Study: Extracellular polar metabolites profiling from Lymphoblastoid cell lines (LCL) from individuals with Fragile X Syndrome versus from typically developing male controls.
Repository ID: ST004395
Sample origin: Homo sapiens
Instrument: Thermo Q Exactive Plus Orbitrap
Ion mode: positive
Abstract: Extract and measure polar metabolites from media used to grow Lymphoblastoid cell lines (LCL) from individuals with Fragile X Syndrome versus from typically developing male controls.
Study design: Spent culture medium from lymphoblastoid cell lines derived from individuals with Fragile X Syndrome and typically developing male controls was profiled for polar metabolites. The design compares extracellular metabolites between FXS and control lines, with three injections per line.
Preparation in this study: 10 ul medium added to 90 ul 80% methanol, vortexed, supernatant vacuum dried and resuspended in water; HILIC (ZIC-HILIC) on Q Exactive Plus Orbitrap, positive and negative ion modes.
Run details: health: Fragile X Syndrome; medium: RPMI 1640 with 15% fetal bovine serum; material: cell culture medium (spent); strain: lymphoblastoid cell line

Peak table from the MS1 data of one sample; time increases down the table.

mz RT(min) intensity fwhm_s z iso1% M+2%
184.133 0.44 2.5e4 23 - - -
250.051 0.44 2.5e4 13 - - -
188.005 0.44 2.3e4 16 - - -
230.175 0.47 2.9e4 10 - - -
140.038 0.49 3.0e4 23 - - -
216.124 0.54 3.0e4 7 - - -
148.112 0.54 2.6e4 16 - - -
164.067 0.54 2.5e4 15 - - -
261.121 0.54 2.3e4 13 - - -
199.108 0.54 2.3e4 20 - - -
207.017 0.56 3.2e4 80 - - -
195.113 0.56 3.1e4 25 - - -
208.181 0.56 2.8e4 39 - - -
71.069 0.56 2.6e4 20 - - -
231.206 0.56 2.4e4 13 - - -
180.067 0.56 2.4e4 12 - - -
343.295 0.59 2.7e4 26 - - -
160.097 0.59 2.5e4 29 - - -
203.121 0.59 2.3e4 26 - - -
120.102 0.59 2.3e4 16 - - -
228.196 0.59 2.1e4 15 - - -
209.128 0.59 2.0e4 16 - - -
132.149 0.61 3.5e4 90 - - -
176.143 0.61 2.7e4 12 - - -
183.088 0.61 2.7e4 31 - - -
768.575 0.64 2.2e4 6 - - -
133.105 0.66 3.0e4 35 - - -
230.175 0.66 2.6e4 12 - - -
168.065 0.66 2.5e4 60 - - -
194.129 0.66 2.5e4 15 - - -
152.107 0.66 1.9e4 7 - - -
130.155 0.69 8.6e4 35 - - -
174.149 0.69 3.4e4 31 - - -
215.158 0.69 2.7e4 22 - - -
133.063 0.69 2.4e4 23 - - -
130.166 0.71 3.4e4 18 - - -
205.086 0.71 2.0e4 10 - - -
197.128 0.74 2.9e4 61 - - -
145.985 0.74 2.9e4 10 - - -
149.096 0.74 2.5e4 12 - - -
